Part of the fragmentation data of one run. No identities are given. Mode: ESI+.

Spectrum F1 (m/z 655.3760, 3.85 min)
86.102 <14>
120.083 <6>
130.052 <13>
147.079 <86>
159.092 <6>
191.117 <10>
201.125 <16>
212.102 <33>
213.105 <6>
215.139 <7>
219.111 <8>
229.155 <7>
243.136 <6>
260.158 <43>
261.158 <8>
296.193 <13>
297.193 <9>
300.158 <7>
314.208 <11>
325.185 <19>
326.180 <7>
357.248 <6>
385.244 <10>
410.242 <5>
413.217 <6>
414.232 <6>
453.244 <5>
454.227 <24>
455.237 <9>
471.254 <100>
472.259 <25>
513.304 <13>
584.338 <30>
585.342 <7>
627.341 <9>
651.380 <6>

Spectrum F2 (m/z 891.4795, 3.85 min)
203.105 <2>
237.135 <2>
244.133 <2>
263.136 <2>
470.257 <2>
531.254 <46>
532.258 <11>
533.263 <2>
645.348 <2>
679.407 <2>
694.322 <10>
695.327 <3>
746.380 <5>
747.389 <3>
760.393 <2>
887.384 <2>
888.380 <3>
888.464 <4>
889.470 <6>
891.485 <100>

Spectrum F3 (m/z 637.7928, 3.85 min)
102.059 <12>
114.060 <12>
120.084 <100>
121.088 <15>
129.105 <37>
136.078 <15>
175.121 <12>
185.166 <38>
186.126 <16>
213.161 <40>
215.138 <9>
229.153 <9>
237.128 <11>
243.132 <8>
261.123 <22>
263.138 <22>
265.116 <9>
272.157 <10>
273.156 <8>
291.166 <8>
293.113 <18>
295.161 <25>
303.213 <9>
328.184 <7>
342.200 <34>
343.202 <14>
371.227 <9>
406.197 <11>
424.206 <8>
434.257 <12>
474.240 <8>
505.264 <10>
565.260 <8>
581.316 <9>
609.526 <8>
637.797 <13>

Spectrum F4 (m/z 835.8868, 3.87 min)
120.085 <37>
147.114 <15>
203.070 <12>
218.150 <19>
320.124 <16>
332.121 <34>
332.193 <16>
350.132 <27>
389.213 <67>
390.218 <21>
407.160 <27>
504.171 <20>
520.254 <89>
521.259 <45>
522.183 <71>
522.254 <19>
523.184 <30>
607.264 <15>
617.251 <20>
633.336 <23>
635.269 <86>
636.270 <24>
653.393 <12>
704.282 <15>
704.372 <18>
722.294 <27>
723.304 <17>
734.871 <12>
735.361 <13>
791.342 <12>
791.407 <39>
792.408 <15>
832.407 <14>
832.454 <15>
833.424 <21>
835.889 <100>

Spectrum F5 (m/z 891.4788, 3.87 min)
143.130 <3>
190.051 <4>
201.119 <3>
207.061 <3>
215.142 <5>
229.155 <3>
244.125 <12>
245.114 <3>
248.118 <3>
313.160 <3>
334.093 <3>
350.223 <5>
357.216 <4>
385.182 <4>
451.266 <3>
468.275 <3>
492.234 <3>
529.231 <3>
531.261 <28>
532.259 <7>
553.318 <3>
557.282 <3>
632.331 <3>
645.336 <4>
658.336 <3>
659.320 <3>
694.329 <6>
695.311 <3>
746.391 <4>
887.385 <6>
888.380 <6>
888.467 <8>
888.971 <5>
889.381 <6>
889.465 <12>
891.477 <100>

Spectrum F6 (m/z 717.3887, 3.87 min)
86.104 <8>
101.076 <15>
120.081 <9>
136.079 <10>
143.121 <13>
159.094 <7>
169.135 <26>
171.113 <23>
187.105 <7>
188.139 <7>
197.132 <20>
201.121 <7>
215.138 <42>
237.138 <7>
242.146 <7>
244.107 <11>
245.130 <15>
248.140 <13>
263.136 <7>
271.177 <8>
272.159 <100>
273.162 <11>
280.164 <9>
298.176 <11>
299.170 <91>
300.175 <18>
343.163 <7>
344.194 <9>
359.150 <7>
397.239 <9>
418.250 <9>
419.224 <26>
420.229 <9>
446.237 <16>
472.271 <20>
473.284 <7>

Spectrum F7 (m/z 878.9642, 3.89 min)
129.101 <5>
136.064 <5>
185.171 <6>
200.101 <5>
208.062 <9>
213.160 <12>
214.162 <7>
229.158 <6>
263.143 <8>
300.157 <6>
314.203 <12>
329.179 <6>
331.237 <5>
334.094 <5>
343.205 <5>
368.240 <5>
385.245 <7>
435.253 <5>
440.273 <5>
460.245 <6>
504.327 <8>
554.286 <5>
556.296 <6>
602.286 <8>
634.356 <5>
639.833 <5>
662.355 <8>
663.368 <6>
697.359 <9>
698.330 <6>
715.366 <7>
788.420 <6>
875.476 <5>
876.446 <8>
877.452 <27>
878.969 <100>

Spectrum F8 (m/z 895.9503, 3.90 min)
175.124 <6>
205.098 <6>
214.124 <6>
223.105 <7>
229.156 <11>
244.135 <7>
251.102 <16>
286.166 <6>
302.126 <6>
304.159 <7>
380.144 <85>
381.150 <21>
384.223 <7>
418.199 <6>
440.258 <10>
465.230 <10>
475.224 <69>
476.227 <17>
493.222 <91>
494.231 <17>
531.252 <12>
588.320 <9>
590.282 <7>
650.321 <7>
689.360 <21>
690.369 <7>
694.316 <6>
705.321 <7>
802.438 <10>
803.449 <6>
891.967 <8>
892.470 <35>
892.534 <7>
892.985 <19>
893.457 <16>
895.955 <100>

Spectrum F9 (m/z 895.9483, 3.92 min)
208.060 <9>
215.138 <15>
243.126 <7>
247.107 <7>
251.097 <18>
270.151 <9>
272.174 <8>
304.162 <10>
380.145 <83>
381.146 <8>
457.244 <8>
460.266 <8>
465.220 <10>
466.250 <8>
475.224 <60>
476.221 <13>
478.258 <7>
493.229 <57>
494.229 <28>
531.251 <16>
532.263 <10>
588.315 <13>
590.279 <8>
642.305 <8>
645.342 <8>
649.832 <12>
689.358 <27>
690.365 <9>
746.362 <7>
891.988 <13>
892.464 <26>
892.989 <10>
893.452 <34>
893.971 <9>
894.409 <19>
895.951 <100>

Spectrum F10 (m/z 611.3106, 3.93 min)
86.102 <11>
120.084 <6>
129.105 <15>
136.077 <16>
143.117 <7>
159.093 <5>
171.113 <7>
173.129 <100>
174.132 <33>
187.107 <10>
187.141 <7>
199.181 <16>
200.145 <5>
201.122 <32>
202.127 <6>
211.141 <7>
213.087 <5>
213.119 <6>
213.163 <7>
215.142 <6>
227.171 <6>
229.118 <9>
229.153 <20>
233.166 <6>
244.127 <10>
244.167 <7>
249.160 <6>
260.193 <11>
263.102 <5>
263.136 <9>
315.162 <7>
316.116 <5>
326.167 <7>
355.233 <6>
375.208 <5>
609.326 <5>

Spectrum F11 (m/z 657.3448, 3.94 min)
86.102 <10>
104.057 <5>
110.075 <5>
120.085 <5>
136.078 <7>
147.078 <6>
173.095 <11>
185.166 <100>
186.168 <11>
187.141 <5>
201.124 <7>
213.159 <61>
214.162 <10>
215.136 <9>
228.136 <4>
229.108 <5>
229.154 <16>
230.115 <4>
230.159 <4>
243.137 <5>
268.165 <6>
269.165 <6>
296.198 <9>
314.207 <19>
315.207 <5>
320.161 <5>
367.234 <14>
383.201 <6>
385.242 <7>
415.183 <4>
454.255 <4>
551.257 <6>
553.311 <9>
600.331 <5>

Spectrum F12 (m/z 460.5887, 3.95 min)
120.085 <84>
129.107 <28>
130.093 <7>
132.104 <8>
136.075 <7>
147.116 <13>
159.113 <21>
162.091 <9>
169.099 <7>
170.063 <7>
187.110 <19>
187.145 <21>
189.111 <7>
199.184 <8>
207.113 <100>
208.115 <12>
215.140 <24>
226.115 <16>
226.154 <10>
233.164 <9>
235.108 <53>
236.111 <9>
243.135 <8>
244.130 <27>
244.166 <75>
245.170 <12>
249.123 <29>
261.155 <8>
277.118 <23>
297.150 <7>
315.166 <14>
343.238 <7>
364.150 <30>
390.202 <9>
396.227 <9>
414.224 <10>

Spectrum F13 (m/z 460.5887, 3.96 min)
86.099 <7>
102.060 <5>
120.084 <46>
121.090 <5>
129.105 <29>
143.120 <7>
147.114 <11>
159.113 <20>
162.095 <6>
187.108 <15>
187.146 <11>
197.128 <7>
207.113 <100>
208.114 <14>
215.140 <18>
217.101 <7>
226.119 <8>
226.153 <6>
233.162 <6>
235.108 <40>
236.112 <7>
243.130 <7>
244.134 <16>
244.166 <48>
245.181 <13>
249.126 <17>
261.159 <5>
277.118 <23>
297.151 <9>
315.163 <8>
316.158 <6>
343.227 <9>
364.151 <18>
365.147 <7>
390.201 <5>
414.232 <14>

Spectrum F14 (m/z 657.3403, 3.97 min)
86.100 <16>
120.085 <41>
136.077 <25>
143.120 <28>
166.086 <16>
171.114 <37>
173.093 <19>
185.166 <100>
201.121 <31>
213.160 <68>
215.140 <17>
229.153 <21>
235.109 <19>
258.143 <24>
263.140 <18>
296.204 <17>
304.130 <30>
310.176 <25>
313.153 <46>
314.203 <51>
322.143 <21>
327.162 <46>
327.204 <29>
345.173 <24>
359.174 <17>
367.231 <30>
375.165 <29>
386.239 <16>
396.232 <24>
398.237 <16>
446.233 <24>
464.246 <35>
474.230 <48>
475.238 <20>
487.217 <35>
492.246 <24>

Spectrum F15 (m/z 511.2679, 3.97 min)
86.101 <52>
87.060 <13>
110.072 <27>
120.085 <36>
129.105 <14>
132.102 <14>
136.079 <14>
143.118 <13>
146.120 <100>
155.084 <21>
159.096 <16>
167.092 <20>
171.111 <16>
187.143 <21>
195.090 <75>
197.134 <15>
201.131 <14>
206.100 <13>
211.143 <17>
213.127 <19>
213.164 <14>
215.140 <18>
217.151 <57>
226.117 <50>
227.171 <19>
229.154 <40>
230.111 <14>
243.134 <14>
244.127 <13>
251.123 <19>
263.140 <26>
284.156 <13>
308.168 <32>
344.143 <14>
371.227 <17>
494.264 <19>

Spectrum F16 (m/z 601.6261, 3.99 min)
84.087 <26>
86.101 <49>
101.075 <25>
102.059 <23>
110.074 <89>
120.083 <46>
129.104 <100>
136.079 <69>
155.083 <33>
159.092 <24>
171.114 <27>
183.149 <41>
186.092 <31>
187.144 <26>
200.141 <30>
201.125 <43>
215.140 <42>
219.111 <20>
225.099 <25>
227.174 <30>
229.119 <43>
229.155 <62>
235.118 <46>
237.123 <38>
242.148 <28>
243.164 <20>
244.092 <35>
265.119 <27>
283.141 <33>
311.165 <22>
343.163 <29>
357.172 <33>
396.185 <20>
400.262 <52>
513.243 <21>
601.625 <48>

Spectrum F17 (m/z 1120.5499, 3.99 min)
207.068 <13>
208.058 <3>
216.145 <4>
229.153 <4>
258.147 <4>
263.140 <4>
316.080 <5>
336.112 <4>
380.147 <5>
398.169 <8>
414.240 <5>
493.236 <6>
497.243 <6>
498.239 <6>
511.254 <4>
610.302 <6>
611.310 <5>
617.282 <4>
628.325 <59>
629.331 <18>
630.342 <6>
671.204 <4>
741.409 <9>
742.411 <6>
743.424 <7>
864.381 <4>
870.448 <5>
872.456 <4>
890.403 <10>
891.394 <7>
972.433 <4>
989.461 <17>
990.464 <7>
1103.570 <5>
1116.562 <4>
1120.556 <100>

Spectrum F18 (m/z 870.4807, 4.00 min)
86.102 <3>
120.082 <2>
129.106 <4>
159.093 <4>
201.124 <2>
215.141 <5>
223.108 <2>
229.117 <2>
229.154 <2>
244.126 <2>
280.160 <3>
300.168 <3>
315.163 <2>
316.161 <2>
328.198 <2>
329.181 <3>
372.200 <5>
427.259 <4>
444.220 <2>
480.278 <2>
481.237 <2>
499.290 <4>
501.236 <2>
515.286 <3>
526.300 <2>
586.331 <2>
613.347 <2>
629.349 <2>
700.384 <2>
757.398 <2>
771.409 <3>
799.439 <2>
842.489 <2>
852.467 <5>
868.457 <4>
870.480 <100>

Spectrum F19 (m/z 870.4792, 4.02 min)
86.100 <7>
159.096 <10>
183.151 <6>
186.093 <5>
190.051 <5>
207.068 <4>
215.140 <26>
229.151 <13>
235.118 <6>
244.135 <5>
263.141 <5>
280.166 <5>
285.144 <5>
291.154 <4>
302.142 <6>
371.229 <4>
372.198 <7>
400.216 <5>
411.221 <6>
415.210 <5>
427.273 <5>
429.145 <6>
447.152 <7>
486.259 <8>
514.272 <5>
524.308 <8>
526.211 <5>
531.267 <4>
544.193 <4>
643.285 <4>
644.339 <4>
657.305 <7>
685.365 <4>
700.378 <6>
868.450 <9>
870.488 <100>

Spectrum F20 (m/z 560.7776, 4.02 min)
86.100 <24>
120.085 <31>
128.109 <17>
129.102 <17>
156.081 <11>
159.091 <19>
173.128 <17>
199.182 <24>
201.123 <25>
207.112 <26>
215.138 <41>
223.107 <26>
227.172 <27>
229.118 <19>
229.154 <100>
230.157 <17>
231.166 <27>
233.162 <30>
237.128 <13>
241.187 <22>
244.108 <13>
244.133 <15>
251.105 <29>
261.160 <57>
262.163 <20>
263.140 <26>
269.182 <32>
284.126 <14>
285.125 <12>
285.150 <15>
287.129 <17>
300.193 <11>
314.214 <12>
353.151 <12>
380.142 <19>
398.161 <26>

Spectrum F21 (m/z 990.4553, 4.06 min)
129.105 <11>
170.096 <8>
186.121 <10>
190.049 <8>
204.089 <5>
208.060 <6>
215.132 <7>
229.157 <12>
242.145 <6>
263.135 <7>
273.155 <19>
274.118 <7>
311.166 <5>
316.100 <5>
348.151 <11>
387.157 <12>
417.257 <6>
473.231 <6>
484.266 <8>
570.294 <5>
597.240 <6>
631.288 <6>
644.349 <5>
696.337 <12>
697.344 <8>
730.341 <8>
731.347 <7>
758.392 <9>
759.386 <5>
825.377 <14>
826.486 <5>
859.384 <5>
987.431 <6>
987.553 <12>
988.527 <6>
990.459 <100>

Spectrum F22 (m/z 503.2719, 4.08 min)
86.100 <14>
120.085 <11>
130.053 <62>
136.079 <16>
147.079 <71>
159.088 <13>
170.046 <13>
177.054 <14>
185.167 <82>
186.170 <11>
187.106 <9>
197.129 <8>
201.120 <8>
213.161 <100>
214.165 <13>
215.119 <9>
227.111 <9>
229.154 <10>
230.114 <22>
231.098 <13>
235.142 <13>
247.181 <10>
248.125 <42>
249.127 <16>
256.143 <31>
262.128 <9>
263.136 <14>
268.127 <9>
276.131 <10>
284.139 <37>
310.210 <10>
312.227 <32>
313.233 <10>
367.177 <10>
385.184 <16>
477.253 <9>

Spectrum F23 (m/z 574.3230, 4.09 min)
86.099 <20>
120.081 <18>
130.053 <14>
143.130 <16>
159.089 <22>
177.052 <18>
185.170 <26>
199.179 <19>
200.142 <21>
201.122 <51>
207.067 <78>
211.141 <27>
213.085 <17>
213.161 <24>
215.121 <51>
217.137 <23>
219.134 <31>
227.177 <16>
229.116 <16>
229.157 <31>
230.115 <15>
231.113 <16>
243.118 <100>
244.126 <41>
245.092 <15>
263.135 <29>
300.178 <15>
328.189 <22>
332.216 <14>
340.221 <17>
356.201 <88>
357.197 <27>
358.199 <17>
455.267 <40>
557.321 <14>
574.329 <16>

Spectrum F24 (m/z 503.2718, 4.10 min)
86.102 <58>
102.061 <14>
110.075 <16>
120.084 <40>
125.077 <13>
129.105 <25>
130.057 <40>
136.079 <28>
147.077 <67>
156.082 <14>
159.095 <28>
170.046 <15>
183.110 <14>
185.167 <69>
187.110 <24>
187.147 <13>
199.149 <11>
201.123 <56>
213.161 <100>
215.130 <25>
230.117 <13>
231.088 <14>
231.118 <12>
235.147 <17>
243.130 <13>
248.127 <36>
249.123 <17>
256.145 <37>
272.164 <14>
284.138 <55>
285.142 <12>
312.228 <33>
358.176 <15>
366.174 <16>
384.187 <12>
385.186 <24>

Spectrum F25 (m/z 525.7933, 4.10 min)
86.101 <22>
110.076 <16>
118.089 <33>
120.084 <25>
129.107 <20>
130.069 <17>
131.086 <21>
147.079 <13>
147.115 <10>
150.067 <13>
155.080 <10>
156.077 <10>
158.069 <12>
159.079 <45>
159.116 <32>
173.131 <14>
185.129 <10>
187.107 <17>
191.117 <12>
197.128 <12>
201.122 <20>
205.118 <100>
206.122 <11>
213.123 <10>
215.138 <16>
226.120 <12>
229.116 <10>
229.154 <28>
244.130 <15>
260.200 <12>
261.162 <10>
276.155 <10>
277.139 <43>
302.150 <12>
305.133 <16>
446.263 <22>

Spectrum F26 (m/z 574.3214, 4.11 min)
86.102 <9>
102.059 <4>
120.085 <15>
132.100 <5>
136.076 <9>
147.075 <7>
159.092 <7>
185.167 <18>
201.123 <19>
207.066 <11>
211.181 <4>
213.161 <22>
215.118 <19>
219.133 <15>
229.117 <7>
229.154 <14>
239.176 <7>
243.117 <65>
244.129 <18>
245.127 <10>
261.134 <5>
262.116 <6>
279.156 <6>
286.177 <6>
314.202 <10>
328.200 <7>
332.210 <5>
342.186 <7>
356.198 <100>
357.201 <20>
358.198 <7>
427.278 <7>
455.272 <30>
456.277 <9>
458.304 <9>
572.341 <7>

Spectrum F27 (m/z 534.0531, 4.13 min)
86.102 <37>
101.076 <12>
110.075 <64>
120.085 <12>
126.025 <32>
129.105 <28>
145.065 <15>
155.083 <13>
187.109 <13>
201.125 <15>
215.135 <15>
223.155 <36>
224.165 <16>
226.119 <18>
227.173 <12>
232.140 <27>
233.143 <13>
251.152 <44>
288.123 <13>
319.239 <14>
335.236 <39>
336.237 <14>
337.249 <17>
345.223 <38>
353.245 <20>
355.262 <19>
458.304 <28>
460.255 <39>
462.265 <100>
463.270 <32>
464.262 <22>
478.258 <32>
480.277 <85>
481.278 <43>
496.278 <19>
532.270 <13>

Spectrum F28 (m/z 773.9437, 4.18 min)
126.024 <4>
462.266 <25>
463.269 <9>
480.276 <100>
481.279 <31>
482.278 <8>
498.286 <19>
499.291 <5>
516.296 <24>
517.301 <8>

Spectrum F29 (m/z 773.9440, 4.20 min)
462.265 <31>
463.268 <10>
480.276 <100>
481.280 <30>
482.279 <7>
498.286 <19>
499.289 <6>
516.297 <19>
517.300 <7>

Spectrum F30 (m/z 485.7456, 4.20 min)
86.099 <16>
110.076 <59>
129.105 <14>
131.088 <14>
155.085 <24>
156.079 <25>
157.136 <14>
173.130 <15>
177.054 <15>
178.062 <18>
183.116 <14>
185.129 <13>
195.090 <100>
197.139 <13>
201.122 <12>
209.103 <47>
226.117 <33>
227.117 <46>
254.150 <20>
263.147 <17>
269.119 <11>
272.159 <13>
308.169 <15>
339.215 <12>
340.204 <11>
364.172 <30>
365.173 <12>
366.183 <15>
387.190 <11>
423.197 <23>
426.230 <11>
427.236 <12>
450.272 <13>
453.202 <16>
477.262 <14>
481.197 <14>

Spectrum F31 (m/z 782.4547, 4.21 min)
462.266 <23>
463.264 <6>
480.275 <100>
481.280 <31>
482.277 <7>
498.286 <17>
499.289 <7>
516.298 <34>
517.295 <7>
518.290 <4>
533.328 <5>
538.279 <31>
539.282 <6>

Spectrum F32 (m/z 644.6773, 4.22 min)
84.087 <10>
126.027 <7>
127.092 <7>
129.102 <14>
132.101 <31>
143.124 <6>
147.116 <6>
155.084 <43>
156.087 <10>
185.169 <5>
187.153 <5>
198.128 <15>
199.097 <7>
203.139 <25>
209.108 <7>
226.118 <46>
227.122 <5>
229.118 <5>
233.158 <5>
244.132 <10>
260.163 <14>
318.180 <6>
339.206 <6>
344.147 <6>
357.213 <100>
358.217 <19>
375.215 <6>
414.226 <7>
415.202 <8>
416.166 <6>
417.246 <5>
425.292 <6>
544.288 <5>
554.245 <5>
577.289 <5>
598.354 <11>

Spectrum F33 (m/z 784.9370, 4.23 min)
126.024 <6>
462.267 <22>
463.273 <5>
480.276 <100>
481.280 <35>
482.280 <11>
498.286 <24>
499.288 <7>
516.297 <28>
517.304 <10>
533.323 <5>
538.279 <46>
539.281 <10>

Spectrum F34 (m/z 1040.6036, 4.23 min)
462.266 <12>
480.221 <8>
480.276 <100>
481.283 <40>
482.276 <13>
483.278 <7>
498.288 <24>
499.279 <4>
516.294 <55>
517.300 <18>
518.291 <9>
519.300 <5>
532.295 <6>
533.328 <9>
534.328 <6>
538.277 <29>
539.285 <7>
1031.590 <76>
1032.600 <36>
1033.593 <23>
1034.575 <7>
1036.601 <5>

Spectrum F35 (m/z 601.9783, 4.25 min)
132.103 <68>
143.119 <39>
148.119 <8>
155.083 <37>
156.086 <12>
171.115 <32>
183.147 <9>
185.129 <32>
187.071 <10>
198.125 <27>
203.138 <27>
204.144 <12>
211.140 <11>
226.118 <78>
227.175 <15>
229.126 <12>
258.113 <15>
263.139 <13>
284.150 <9>
286.135 <28>
287.143 <22>
314.177 <13>
325.198 <9>
329.183 <15>
356.184 <9>
357.211 <100>
358.168 <11>
358.216 <25>
360.221 <10>
371.200 <19>
399.222 <10>
442.257 <9>
470.253 <24>
522.241 <9>
541.314 <12>
554.243 <11>

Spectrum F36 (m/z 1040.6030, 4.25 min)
462.268 <14>
463.268 <5>
480.274 <100>
481.275 <24>
482.283 <12>
483.271 <5>
498.290 <39>
499.288 <12>
500.276 <4>
516.299 <48>
517.301 <14>
518.305 <5>
533.330 <12>
538.276 <25>
540.289 <4>
1031.591 <66>
1032.588 <48>
1033.591 <30>
1034.586 <8>

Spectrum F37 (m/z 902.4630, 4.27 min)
226.122 <4>
357.211 <100>
358.217 <15>
470.293 <8>
480.273 <11>
481.275 <6>
902.462 <5>

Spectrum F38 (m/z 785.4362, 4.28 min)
462.265 <22>
463.270 <8>
464.270 <4>
480.276 <100>
481.280 <35>
482.280 <12>
498.285 <26>
499.285 <6>
500.287 <4>
516.294 <19>
517.302 <8>
533.321 <6>
538.280 <24>
539.284 <9>

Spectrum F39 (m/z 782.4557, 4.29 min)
337.250 <4>
462.268 <23>
463.270 <7>
480.275 <100>
481.278 <30>
482.278 <8>
498.287 <25>
499.286 <8>
514.277 <4>
516.296 <25>
517.299 <9>
533.326 <6>
538.278 <20>
539.289 <5>

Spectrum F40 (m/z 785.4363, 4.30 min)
126.025 <6>
462.266 <24>
463.267 <5>
480.214 <6>
480.276 <100>
481.280 <35>
482.280 <12>
498.284 <31>
499.289 <11>
500.286 <6>
516.293 <22>
517.301 <8>
533.315 <6>
538.281 <30>
539.277 <9>
540.282 <6>

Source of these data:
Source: Mus musculus
Acquired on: maXis 4G
Preparation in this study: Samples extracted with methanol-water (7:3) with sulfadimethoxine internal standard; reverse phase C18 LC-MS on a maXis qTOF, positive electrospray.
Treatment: taurocholic acid gavage
Material: ileum
Extract: methanol-water (7:3)
Dataset: Bile acids gavage experiment
Repository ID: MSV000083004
